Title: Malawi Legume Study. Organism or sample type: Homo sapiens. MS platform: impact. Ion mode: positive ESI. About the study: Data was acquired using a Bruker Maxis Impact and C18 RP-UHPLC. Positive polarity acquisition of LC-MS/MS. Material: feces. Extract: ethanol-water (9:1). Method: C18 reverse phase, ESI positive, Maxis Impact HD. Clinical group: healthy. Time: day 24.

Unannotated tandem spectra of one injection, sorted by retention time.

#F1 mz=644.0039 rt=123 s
strong (>30%): 644.0112
medium (5-30%): 602.0212 640.9951
weak (<5%): 160.0504 169.1838 245.1681 285.0596 366.7016 393.9647 456.9606 543.0167 582.0207 593.1930 641.5016

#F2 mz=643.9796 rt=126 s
strong (>30%): 602.0186 641.0022 641.5010
medium (5-30%): 84.0472 203.9301 225.0515 270.0026 330.9825 389.0636 504.2575 542.0134 579.2317 582.0186 603.0381

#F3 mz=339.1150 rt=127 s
strong (>30%): 337.1057

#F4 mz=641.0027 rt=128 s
strong (>30%): 602.0270 641.0033
medium (5-30%): 149.0612 165.9447 180.1572 316.7229 344.0959 362.9164 406.9276 503.1856 517.9963 572.1766 578.9136 603.0314

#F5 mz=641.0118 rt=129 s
strong (>30%): 602.0210 641.0057
medium (5-30%): 101.0708 185.9458 231.0266 337.1113 342.9971 362.0104 365.1410 371.3803 374.9510 439.9309 485.0251 541.9949

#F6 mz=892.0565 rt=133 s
strong (>30%): 271.0313 622.0295
medium (5-30%): 156.0102 272.0388 413.9796 540.0059 623.0331
weak (<5%): 158.0067 232.9206 247.9346 516.8948 661.4966 711.8460

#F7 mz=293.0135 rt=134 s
strong (>30%): 293.0112
medium (5-30%): 97.8676 139.0410 141.1277 147.1129 165.0088 223.0109 229.1647 254.0981 263.1436 266.0395 280.2105 284.0456 291.1410

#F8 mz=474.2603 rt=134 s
strong (>30%): 222.1131 474.2559
medium (5-30%): 84.9623 123.0414 208.0619 236.1274 276.0094 300.9767 325.1065 345.0050 381.6947 382.8616 393.9810 453.2210

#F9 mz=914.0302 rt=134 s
strong (>30%): 293.0113
medium (5-30%): 271.0367 295.0126 495.0347 543.5192 544.6429 588.0286 619.1544 622.0228 639.4046 644.0211 645.0165 722.4903 776.0384

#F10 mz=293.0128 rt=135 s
strong (>30%): 293.0136
medium (5-30%): 84.0800 86.0970 108.0508 136.0753 139.0414 147.0877 154.0152 185.0756 193.0875 263.8808
weak (<5%): 184.0743 188.0779 212.1048

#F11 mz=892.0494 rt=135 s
strong (>30%): 271.0300 622.0284
medium (5-30%): 156.0108 272.0315 273.0342 455.9901 540.0012 558.0156 623.0334
weak (<5%): 269.9354 541.0043

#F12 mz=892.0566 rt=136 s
strong (>30%): 271.0313 622.0286
medium (5-30%): 156.0100 393.9698 623.0350 624.0214
weak (<5%): 293.0174 539.9940 636.0089

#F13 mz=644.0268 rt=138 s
strong (>30%): 602.0339 641.0127
medium (5-30%): 202.0546 259.0014 333.1371 424.9848 455.9914 473.6873 477.9719 532.5826 546.2073 564.5386 604.0261 641.5037

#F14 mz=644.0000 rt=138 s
strong (>30%): 602.0239 641.0099
medium (5-30%): 129.1009 212.9169 330.9431 451.0012 517.9893 518.0182 529.0627 582.0259 604.3279 637.9615 641.5056 641.9985

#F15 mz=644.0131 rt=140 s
strong (>30%): 644.0131
medium (5-30%): 602.0250 641.0043
weak (<5%): 179.1790 215.0486 266.9324 311.9219 371.0398 387.3832 455.9863 483.0523 521.9514 523.9866 603.0291

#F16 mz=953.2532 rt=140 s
strong (>30%): 137.0214 163.0387 287.0528 305.0637
medium (5-30%): 306.0682 325.0896 337.1125 347.0700 449.1496 467.1191 773.1984 774.1960 791.1865 936.2216

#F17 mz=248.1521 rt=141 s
strong (>30%): 225.0912 248.1530
medium (5-30%): 112.1095 118.0902 129.1442 155.0875 155.1189 177.0193 179.0559 213.1826 215.0283 226.0928 229.2020 240.1159

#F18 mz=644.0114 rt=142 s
strong (>30%): 644.0157
medium (5-30%): 246.1008 263.1081 319.0851 365.9255 373.0862 447.2849 557.5490 602.0172 602.0518 641.0079 641.4995
weak (<5%): 332.9514 476.2268

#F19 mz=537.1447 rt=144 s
strong (>30%): 205.0178 223.0282 241.0389 259.0508 371.0806 389.0910
medium (5-30%): 187.0060 224.0291 242.0408 372.0872 390.0985 391.0914
weak (<5%): 222.9574 227.0209

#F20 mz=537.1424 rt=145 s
strong (>30%): 205.0160 223.0287 241.0383 371.0798 389.0917
medium (5-30%): 187.0054 224.0282 242.0428 259.0484 372.0788 373.0797 390.0952
weak (<5%): 225.0311 371.0032

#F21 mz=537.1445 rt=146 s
strong (>30%): 223.0280 241.0400 371.0819 389.0898 390.0969
medium (5-30%): 187.0084 205.0189 224.0322 242.0438 265.0869 341.1737 372.0835 374.6647 376.9728

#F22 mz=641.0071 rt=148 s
strong (>30%): 185.0471 186.9596 187.1088 240.0942 265.9559 270.9151 341.1471 499.9922 536.1893 562.0032 581.3049 584.1647 587.8984 602.0278

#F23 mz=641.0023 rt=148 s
strong (>30%): 206.9832 260.1313 510.9977 602.0251 640.9970
medium (5-30%): 204.9791 246.9223 271.9783 278.0687 331.1966 331.9409 359.9742 457.0584 596.5410

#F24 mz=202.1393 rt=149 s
strong (>30%): 202.1397
medium (5-30%): 124.0722 125.0801 126.0922 137.0921 140.0979 159.9515 166.0870 167.1055 178.1017 181.0138 185.0871 195.1134 196.1085

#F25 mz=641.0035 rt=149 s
strong (>30%): 602.0237 641.0006
medium (5-30%): 246.9282 292.0479 298.7375 342.1551 391.0089 397.1988 467.9946 484.0950 487.0984 562.0167 563.9863 638.9932

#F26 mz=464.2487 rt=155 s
strong (>30%): 464.2517
medium (5-30%): 287.1035 307.1541 335.0677 338.9647 350.1895 359.1985 364.9334 373.9942 382.0188 400.0118 415.0897 416.4733 462.1935

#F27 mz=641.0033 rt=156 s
strong (>30%): 287.9566 342.0629 388.2432 400.9971 446.8946 471.1062 518.0047 582.0154 597.5627 602.0377 630.1318 641.0101
medium (5-30%): 499.1782 581.9164

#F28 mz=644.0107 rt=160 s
strong (>30%): 644.0113
medium (5-30%): 238.0502 337.0943 602.0311 640.9979 641.5032
weak (<5%): 181.0828 215.1410 358.0519 413.4201 451.3812 528.0111 570.2123 642.0331

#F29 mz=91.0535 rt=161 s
strong (>30%): 91.0536
medium (5-30%): 85.0685
weak (<5%): 89.0397

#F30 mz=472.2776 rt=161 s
strong (>30%): 472.2801
medium (5-30%): 137.0595 206.1178 207.1199 236.1284 455.2479
weak (<5%): 220.1291 235.1430 294.2114 307.2118 311.0613 323.0976 384.7072 460.7606
